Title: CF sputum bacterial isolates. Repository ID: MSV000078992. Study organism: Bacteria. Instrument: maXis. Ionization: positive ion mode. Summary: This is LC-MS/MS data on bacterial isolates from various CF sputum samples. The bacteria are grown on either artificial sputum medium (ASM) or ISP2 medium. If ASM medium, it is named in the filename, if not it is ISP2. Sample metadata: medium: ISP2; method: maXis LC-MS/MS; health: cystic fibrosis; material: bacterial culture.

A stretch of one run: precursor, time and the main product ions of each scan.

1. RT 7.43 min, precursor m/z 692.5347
#1 peak_mz: 226.9454, relInt: 15
#2 peak_mz: 282.2662, relInt: 24
#3 peak_mz: 313.2698, relInt: 15
#4 peak_mz: 334.1612, relInt: 16
#5 peak_mz: 353.2624, relInt: 26
#6 peak_mz: 360.2408, relInt: 14
#7 peak_mz: 364.3109, relInt: 27
#8 peak_mz: 365.0981, relInt: 15
#9 peak_mz: 413.2657, relInt: 30
#10 peak_mz: 489.3140, relInt: 14
#11 peak_mz: 504.3203, relInt: 15
#12 peak_mz: 548.8657, relInt: 18
#13 peak_mz: 551.4996, relInt: 100
#14 peak_mz: 552.5015, relInt: 51

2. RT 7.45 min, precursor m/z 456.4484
#1 peak_mz: 198.9684, relInt: 21
#2 peak_mz: 198.9908, relInt: 25
#3 peak_mz: 200.1292, relInt: 25
#4 peak_mz: 200.1953, relInt: 65
#5 peak_mz: 201.2001, relInt: 22
#6 peak_mz: 218.2042, relInt: 22
#7 peak_mz: 226.1278, relInt: 22
#8 peak_mz: 256.2603, relInt: 25
#9 peak_mz: 281.1789, relInt: 21
#10 peak_mz: 283.2590, relInt: 100
#11 peak_mz: 284.2643, relInt: 39
#12 peak_mz: 331.2072, relInt: 25
#13 peak_mz: 332.2182, relInt: 22
#14 peak_mz: 450.0420, relInt: 24

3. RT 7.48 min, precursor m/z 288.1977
#1 peak_mz: 80.0866, relInt: 35
#2 peak_mz: 99.0389, relInt: 43
#3 peak_mz: 103.0407, relInt: 39
#4 peak_mz: 134.9843, relInt: 37
#5 peak_mz: 165.0627, relInt: 36
#6 peak_mz: 175.0574, relInt: 100
#7 peak_mz: 176.0604, relInt: 72
#8 peak_mz: 186.0502, relInt: 44
#9 peak_mz: 188.0680, relInt: 49
#10 peak_mz: 201.0165, relInt: 34
#11 peak_mz: 202.0870, relInt: 77
#12 peak_mz: 233.0368, relInt: 34
#13 peak_mz: 281.1419, relInt: 36
#14 peak_mz: 286.1816, relInt: 34

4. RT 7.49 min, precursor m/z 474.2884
#1 peak_mz: 110.0160, relInt: 34
#2 peak_mz: 119.0429, relInt: 29
#3 peak_mz: 174.1222, relInt: 46
#4 peak_mz: 185.0751, relInt: 29
#5 peak_mz: 202.1181, relInt: 68
#6 peak_mz: 220.1257, relInt: 100
#7 peak_mz: 238.1400, relInt: 51
#8 peak_mz: 242.1108, relInt: 43
#9 peak_mz: 302.1337, relInt: 43
#10 peak_mz: 307.0994, relInt: 35
#11 peak_mz: 354.2726, relInt: 31
#12 peak_mz: 362.1588, relInt: 51
#13 peak_mz: 414.2552, relInt: 73
#14 peak_mz: 415.2862, relInt: 35

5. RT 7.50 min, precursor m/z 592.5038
#1 peak_mz: 205.0754, relInt: 36
#2 peak_mz: 322.1739, relInt: 41
#3 peak_mz: 336.1388, relInt: 37
#4 peak_mz: 353.1201, relInt: 34
#5 peak_mz: 395.7717, relInt: 37
#6 peak_mz: 418.3203, relInt: 36
#7 peak_mz: 424.7827, relInt: 33
#8 peak_mz: 426.8190, relInt: 33
#9 peak_mz: 435.8307, relInt: 36
#10 peak_mz: 474.2940, relInt: 40
#11 peak_mz: 530.3334, relInt: 34
#12 peak_mz: 534.3408, relInt: 48
#13 peak_mz: 535.3347, relInt: 45
#14 peak_mz: 590.3573, relInt: 100

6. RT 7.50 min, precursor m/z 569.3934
#1 peak_mz: 118.1152, relInt: 21
#2 peak_mz: 181.0239, relInt: 22
#3 peak_mz: 221.1530, relInt: 19
#4 peak_mz: 224.1008, relInt: 22
#5 peak_mz: 233.9065, relInt: 23
#6 peak_mz: 238.1307, relInt: 21
#7 peak_mz: 277.1746, relInt: 51
#8 peak_mz: 279.1902, relInt: 49
#9 peak_mz: 309.1452, relInt: 23
#10 peak_mz: 329.1704, relInt: 100
#11 peak_mz: 331.2107, relInt: 22
#12 peak_mz: 358.1816, relInt: 20
#13 peak_mz: 458.2587, relInt: 20
#14 peak_mz: 513.3270, relInt: 20

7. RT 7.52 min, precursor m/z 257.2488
#1 peak_mz: 89.0884, relInt: 26
#2 peak_mz: 112.9866, relInt: 24
#3 peak_mz: 117.0622, relInt: 29
#4 peak_mz: 123.1056, relInt: 29
#5 peak_mz: 130.0556, relInt: 26
#6 peak_mz: 146.0561, relInt: 27
#7 peak_mz: 147.0648, relInt: 22
#8 peak_mz: 160.0704, relInt: 29
#9 peak_mz: 175.0560, relInt: 100
#10 peak_mz: 176.0667, relInt: 35
#11 peak_mz: 186.0506, relInt: 32
#12 peak_mz: 188.0671, relInt: 26
#13 peak_mz: 190.0806, relInt: 28
#14 peak_mz: 214.2078, relInt: 36

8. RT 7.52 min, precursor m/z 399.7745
#1 peak_mz: 150.0403, relInt: 28
#2 peak_mz: 153.0482, relInt: 36
#3 peak_mz: 155.0755, relInt: 24
#4 peak_mz: 163.0130, relInt: 45
#5 peak_mz: 194.9613, relInt: 22
#6 peak_mz: 309.6700, relInt: 25
#7 peak_mz: 319.2023, relInt: 28
#8 peak_mz: 321.2069, relInt: 55
#9 peak_mz: 321.2816, relInt: 23
#10 peak_mz: 339.2170, relInt: 100
#11 peak_mz: 340.2162, relInt: 29
#12 peak_mz: 350.2209, relInt: 25
#13 peak_mz: 357.2336, relInt: 40
#14 peak_mz: 375.2491, relInt: 21

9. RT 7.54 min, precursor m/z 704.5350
#1 peak_mz: 107.0045, relInt: 14
#2 peak_mz: 184.0660, relInt: 100
#3 peak_mz: 313.2711, relInt: 22
#4 peak_mz: 326.2794, relInt: 28
#5 peak_mz: 344.1673, relInt: 14
#6 peak_mz: 421.2553, relInt: 24
#7 peak_mz: 431.7408, relInt: 14
#8 peak_mz: 482.7343, relInt: 14
#9 peak_mz: 563.4969, relInt: 94
#10 peak_mz: 564.5040, relInt: 35
#11 peak_mz: 564.5620, relInt: 20
#12 peak_mz: 564.8936, relInt: 14
#13 peak_mz: 565.5086, relInt: 33
#14 peak_mz: 566.5085, relInt: 16

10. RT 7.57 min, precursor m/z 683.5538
#1 peak_mz: 250.1609, relInt: 7
#2 peak_mz: 277.1336, relInt: 7
#3 peak_mz: 317.9563, relInt: 11
#4 peak_mz: 336.2121, relInt: 8
#5 peak_mz: 353.2656, relInt: 100
#6 peak_mz: 354.2658, relInt: 22
#7 peak_mz: 355.2623, relInt: 12
#8 peak_mz: 383.0597, relInt: 8
#9 peak_mz: 441.2266, relInt: 8
#10 peak_mz: 445.3233, relInt: 8
#11 peak_mz: 518.8915, relInt: 8
#12 peak_mz: 526.8073, relInt: 7
#13 peak_mz: 560.3403, relInt: 9
#14 peak_mz: 573.9145, relInt: 10

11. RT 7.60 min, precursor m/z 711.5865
#1 peak_mz: 158.9574, relInt: 9
#2 peak_mz: 164.0063, relInt: 9
#3 peak_mz: 287.2432, relInt: 9
#4 peak_mz: 289.2056, relInt: 9
#5 peak_mz: 350.2697, relInt: 9
#6 peak_mz: 353.2604, relInt: 89
#7 peak_mz: 354.2637, relInt: 21
#8 peak_mz: 365.2539, relInt: 9
#9 peak_mz: 381.2934, relInt: 100
#10 peak_mz: 382.2981, relInt: 21
#11 peak_mz: 385.2312, relInt: 18
#12 peak_mz: 433.3092, relInt: 9
#13 peak_mz: 478.3166, relInt: 9
#14 peak_mz: 575.5311, relInt: 17

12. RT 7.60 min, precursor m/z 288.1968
#1 peak_mz: 73.0885, relInt: 19
#2 peak_mz: 93.0476, relInt: 21
#3 peak_mz: 96.9806, relInt: 17
#4 peak_mz: 113.0481, relInt: 16
#5 peak_mz: 130.0569, relInt: 17
#6 peak_mz: 153.0186, relInt: 18
#7 peak_mz: 153.9652, relInt: 16
#8 peak_mz: 175.0578, relInt: 100
#9 peak_mz: 176.0589, relInt: 31
#10 peak_mz: 179.0192, relInt: 16
#11 peak_mz: 186.0471, relInt: 26
#12 peak_mz: 188.0623, relInt: 32
#13 peak_mz: 191.0146, relInt: 19
#14 peak_mz: 191.0503, relInt: 16

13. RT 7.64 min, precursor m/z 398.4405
#1 peak_mz: 153.0474, relInt: 32
#2 peak_mz: 184.0721, relInt: 23
#3 peak_mz: 211.0281, relInt: 24
#4 peak_mz: 295.1963, relInt: 72
#5 peak_mz: 296.9573, relInt: 25
#6 peak_mz: 313.1980, relInt: 47
#7 peak_mz: 321.2036, relInt: 41
#8 peak_mz: 331.2114, relInt: 28
#9 peak_mz: 332.2172, relInt: 44
#10 peak_mz: 339.2195, relInt: 100
#11 peak_mz: 357.2271, relInt: 28
#12 peak_mz: 358.2303, relInt: 22
#13 peak_mz: 378.3114, relInt: 22
#14 peak_mz: 396.4485, relInt: 32

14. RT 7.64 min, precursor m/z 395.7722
#1 peak_mz: 111.0996, relInt: 41
#2 peak_mz: 136.1078, relInt: 39
#3 peak_mz: 195.0613, relInt: 37
#4 peak_mz: 245.1522, relInt: 74
#5 peak_mz: 260.1134, relInt: 38
#6 peak_mz: 261.1573, relInt: 41
#7 peak_mz: 264.2596, relInt: 52
#8 peak_mz: 283.6896, relInt: 58
#9 peak_mz: 313.2019, relInt: 58
#10 peak_mz: 314.2003, relInt: 42
#11 peak_mz: 331.2115, relInt: 100
#12 peak_mz: 363.2599, relInt: 38
#13 peak_mz: 388.2711, relInt: 47
#14 peak_mz: 393.2401, relInt: 56

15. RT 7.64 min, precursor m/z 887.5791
#1 peak_mz: 175.1008, relInt: 16
#2 peak_mz: 283.0164, relInt: 47
#3 peak_mz: 341.3026, relInt: 28
#4 peak_mz: 359.3118, relInt: 18
#5 peak_mz: 428.1678, relInt: 17
#6 peak_mz: 553.2563, relInt: 28
#7 peak_mz: 554.2571, relInt: 17
#8 peak_mz: 627.0516, relInt: 15
#9 peak_mz: 627.5290, relInt: 100
#10 peak_mz: 628.5310, relInt: 58
#11 peak_mz: 629.5339, relInt: 37
#12 peak_mz: 630.5386, relInt: 20
#13 peak_mz: 709.3029, relInt: 17
#14 peak_mz: 757.5575, relInt: 21

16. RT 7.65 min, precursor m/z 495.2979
#1 peak_mz: 185.0767, relInt: 85
#2 peak_mz: 207.0383, relInt: 50
#3 peak_mz: 234.1285, relInt: 49
#4 peak_mz: 245.1602, relInt: 83
#5 peak_mz: 246.1456, relInt: 50
#6 peak_mz: 266.1258, relInt: 48
#7 peak_mz: 328.1902, relInt: 55
#8 peak_mz: 339.2146, relInt: 47
#9 peak_mz: 364.2655, relInt: 61
#10 peak_mz: 369.0428, relInt: 52
#11 peak_mz: 381.1531, relInt: 50
#12 peak_mz: 449.2609, relInt: 49
#13 peak_mz: 493.2675, relInt: 100
#14 peak_mz: 495.2917, relInt: 72

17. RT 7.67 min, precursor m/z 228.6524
#1 peak_mz: 100.9870, relInt: 18
#2 peak_mz: 112.9803, relInt: 16
#3 peak_mz: 113.9829, relInt: 17
#4 peak_mz: 117.9833, relInt: 21
#5 peak_mz: 123.1101, relInt: 20
#6 peak_mz: 130.9941, relInt: 62
#7 peak_mz: 132.0006, relInt: 18
#8 peak_mz: 133.0290, relInt: 21
#9 peak_mz: 145.0092, relInt: 23
#10 peak_mz: 149.0050, relInt: 100
#11 peak_mz: 150.0055, relInt: 28
#12 peak_mz: 156.9718, relInt: 17
#13 peak_mz: 167.0318, relInt: 19
#14 peak_mz: 226.1337, relInt: 18

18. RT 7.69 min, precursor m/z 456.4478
#1 peak_mz: 102.0859, relInt: 7
#2 peak_mz: 181.0412, relInt: 9
#3 peak_mz: 191.1744, relInt: 7
#4 peak_mz: 200.1957, relInt: 93
#5 peak_mz: 201.1965, relInt: 25
#6 peak_mz: 203.1439, relInt: 7
#7 peak_mz: 212.1603, relInt: 6
#8 peak_mz: 218.2065, relInt: 14
#9 peak_mz: 283.2599, relInt: 100
#10 peak_mz: 284.2651, relInt: 25
#11 peak_mz: 295.1882, relInt: 9
#12 peak_mz: 331.2149, relInt: 9
#13 peak_mz: 339.2068, relInt: 10
#14 peak_mz: 444.1782, relInt: 6

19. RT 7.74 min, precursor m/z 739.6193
#1 peak_mz: 118.0047, relInt: 5
#2 peak_mz: 184.0670, relInt: 100
#3 peak_mz: 185.0715, relInt: 23
#4 peak_mz: 186.0715, relInt: 13
#5 peak_mz: 349.0969, relInt: 5
#6 peak_mz: 381.2953, relInt: 91
#7 peak_mz: 382.2942, relInt: 34
#8 peak_mz: 383.2961, relInt: 5
#9 peak_mz: 385.2287, relInt: 6
#10 peak_mz: 530.3965, relInt: 5
#11 peak_mz: 599.4886, relInt: 7
#12 peak_mz: 698.4684, relInt: 6
#13 peak_mz: 735.5820, relInt: 7
#14 peak_mz: 736.5783, relInt: 20

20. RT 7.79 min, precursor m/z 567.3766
#1 peak_mz: 173.0218, relInt: 17
#2 peak_mz: 198.0898, relInt: 17
#3 peak_mz: 216.1368, relInt: 17
#4 peak_mz: 269.1626, relInt: 16
#5 peak_mz: 277.1712, relInt: 60
#6 peak_mz: 278.1735, relInt: 20
#7 peak_mz: 279.1870, relInt: 63
#8 peak_mz: 325.1409, relInt: 16
#9 peak_mz: 327.1562, relInt: 100
#10 peak_mz: 328.1562, relInt: 22
#11 peak_mz: 329.1682, relInt: 21
#12 peak_mz: 331.2116, relInt: 25
#13 peak_mz: 417.3073, relInt: 18
#14 peak_mz: 478.3167, relInt: 24

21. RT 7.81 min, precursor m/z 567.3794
#1 peak_mz: 82.8723, relInt: 25
#2 peak_mz: 234.1409, relInt: 41
#3 peak_mz: 277.1725, relInt: 100
#4 peak_mz: 278.1757, relInt: 53
#5 peak_mz: 279.1867, relInt: 94
#6 peak_mz: 280.1925, relInt: 29
#7 peak_mz: 313.1787, relInt: 35
#8 peak_mz: 327.1554, relInt: 59
#9 peak_mz: 328.1565, relInt: 31
#10 peak_mz: 329.1722, relInt: 47
#11 peak_mz: 331.2122, relInt: 31
#12 peak_mz: 374.1518, relInt: 26
#13 peak_mz: 478.3265, relInt: 52
#14 peak_mz: 479.3334, relInt: 43

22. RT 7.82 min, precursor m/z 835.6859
#1 peak_mz: 151.1073, relInt: 28
#2 peak_mz: 184.0698, relInt: 100
#3 peak_mz: 222.1779, relInt: 27
#4 peak_mz: 305.1598, relInt: 25
#5 peak_mz: 374.3095, relInt: 30
#6 peak_mz: 467.3583, relInt: 27
#7 peak_mz: 478.3285, relInt: 38
#8 peak_mz: 480.3376, relInt: 30
#9 peak_mz: 577.5218, relInt: 75
#10 peak_mz: 629.5776, relInt: 29
#11 peak_mz: 637.7893, relInt: 25
#12 peak_mz: 773.4943, relInt: 31
#13 peak_mz: 774.5757, relInt: 33
#14 peak_mz: 776.5880, relInt: 62

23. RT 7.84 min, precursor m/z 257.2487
#1 peak_mz: 51.9689, relInt: 15
#2 peak_mz: 72.9779, relInt: 16
#3 peak_mz: 105.0623, relInt: 13
#4 peak_mz: 147.0625, relInt: 12
#5 peak_mz: 147.1084, relInt: 14
#6 peak_mz: 165.8895, relInt: 13
#7 peak_mz: 174.8746, relInt: 15
#8 peak_mz: 175.0567, relInt: 100
#9 peak_mz: 176.0817, relInt: 17
#10 peak_mz: 186.0476, relInt: 25
#11 peak_mz: 188.0672, relInt: 19
#12 peak_mz: 189.0695, relInt: 41
#13 peak_mz: 190.0725, relInt: 12
#14 peak_mz: 225.0340, relInt: 15

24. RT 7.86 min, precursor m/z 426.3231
#1 peak_mz: 194.1093, relInt: 43
#2 peak_mz: 204.1115, relInt: 79
#3 peak_mz: 222.1042, relInt: 47
#4 peak_mz: 264.2609, relInt: 89
#5 peak_mz: 269.0941, relInt: 43
#6 peak_mz: 321.2043, relInt: 70
#7 peak_mz: 339.2148, relInt: 100
#8 peak_mz: 343.1941, relInt: 44
#9 peak_mz: 389.3029, relInt: 46
#10 peak_mz: 405.7885, relInt: 47
#11 peak_mz: 417.1611, relInt: 44
#12 peak_mz: 417.3069, relInt: 48
#13 peak_mz: 417.8189, relInt: 86
#14 peak_mz: 423.2604, relInt: 54

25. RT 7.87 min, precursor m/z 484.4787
#1 peak_mz: 93.0553, relInt: 19
#2 peak_mz: 133.0658, relInt: 19
#3 peak_mz: 198.0909, relInt: 25
#4 peak_mz: 200.1968, relInt: 79
#5 peak_mz: 228.2267, relInt: 100
#6 peak_mz: 229.2295, relInt: 38
#7 peak_mz: 253.1307, relInt: 19
#8 peak_mz: 256.2566, relInt: 31
#9 peak_mz: 270.2730, relInt: 27
#10 peak_mz: 283.2585, relInt: 62
#11 peak_mz: 284.2658, relInt: 42
#12 peak_mz: 311.2895, relInt: 37
#13 peak_mz: 313.1989, relInt: 18
#14 peak_mz: 478.3183, relInt: 29

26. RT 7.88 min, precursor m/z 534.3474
#1 peak_mz: 135.0770, relInt: 74
#2 peak_mz: 206.1121, relInt: 65
#3 peak_mz: 219.1986, relInt: 78
#4 peak_mz: 264.1467, relInt: 72
#5 peak_mz: 313.2306, relInt: 75
#6 peak_mz: 321.1998, relInt: 69
#7 peak_mz: 381.3014, relInt: 77
#8 peak_mz: 389.8138, relInt: 68
#9 peak_mz: 413.2817, relInt: 68
#10 peak_mz: 422.2189, relInt: 100
#11 peak_mz: 464.3009, relInt: 65
#12 peak_mz: 475.2006, relInt: 98
#13 peak_mz: 506.3596, relInt: 74
#14 peak_mz: 511.5392, relInt: 68

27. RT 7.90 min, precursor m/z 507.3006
#1 peak_mz: 151.0709, relInt: 28
#2 peak_mz: 179.0655, relInt: 49
#3 peak_mz: 197.0748, relInt: 100
#4 peak_mz: 199.0862, relInt: 19
#5 peak_mz: 239.0867, relInt: 26
#6 peak_mz: 245.1355, relInt: 17
#7 peak_mz: 253.1456, relInt: 18
#8 peak_mz: 335.1399, relInt: 20
#9 peak_mz: 347.1895, relInt: 17
#10 peak_mz: 378.3040, relInt: 24
#11 peak_mz: 393.1755, relInt: 17
#12 peak_mz: 397.1780, relInt: 25
#13 peak_mz: 462.0143, relInt: 18
#14 peak_mz: 504.3219, relInt: 25

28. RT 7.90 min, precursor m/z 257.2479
#1 peak_mz: 96.9257, relInt: 19
#2 peak_mz: 103.0650, relInt: 24
#3 peak_mz: 107.0786, relInt: 27
#4 peak_mz: 144.0763, relInt: 20
#5 peak_mz: 146.0631, relInt: 24
#6 peak_mz: 147.0594, relInt: 60
#7 peak_mz: 157.0740, relInt: 19
#8 peak_mz: 175.0599, relInt: 100
#9 peak_mz: 186.0489, relInt: 20
#10 peak_mz: 189.0726, relInt: 54
#11 peak_mz: 195.0670, relInt: 20
#12 peak_mz: 201.0702, relInt: 22
#13 peak_mz: 209.9516, relInt: 31
#14 peak_mz: 219.0366, relInt: 23

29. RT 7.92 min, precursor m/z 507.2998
#1 peak_mz: 179.0670, relInt: 31
#2 peak_mz: 180.0676, relInt: 22
#3 peak_mz: 197.0737, relInt: 100
#4 peak_mz: 208.1323, relInt: 36
#5 peak_mz: 223.1339, relInt: 20
#6 peak_mz: 239.0927, relInt: 23
#7 peak_mz: 335.1464, relInt: 49
#8 peak_mz: 336.1425, relInt: 29
#9 peak_mz: 393.2245, relInt: 26
#10 peak_mz: 395.1608, relInt: 33
#11 peak_mz: 445.3019, relInt: 32
#12 peak_mz: 447.2699, relInt: 49
#13 peak_mz: 504.3272, relInt: 31
#14 peak_mz: 505.3306, relInt: 23

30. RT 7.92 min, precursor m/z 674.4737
#1 peak_mz: 267.1187, relInt: 100
#2 peak_mz: 268.1194, relInt: 36
#3 peak_mz: 294.1495, relInt: 36
#4 peak_mz: 323.1814, relInt: 68
#5 peak_mz: 324.1850, relInt: 40
#6 peak_mz: 335.2117, relInt: 44
#7 peak_mz: 335.2457, relInt: 49
#8 peak_mz: 415.1792, relInt: 51
#9 peak_mz: 433.1837, relInt: 87
#10 peak_mz: 471.2351, relInt: 79
#11 peak_mz: 473.2304, relInt: 32
#12 peak_mz: 489.2414, relInt: 54
#13 peak_mz: 527.2983, relInt: 42
#14 peak_mz: 659.2848, relInt: 32
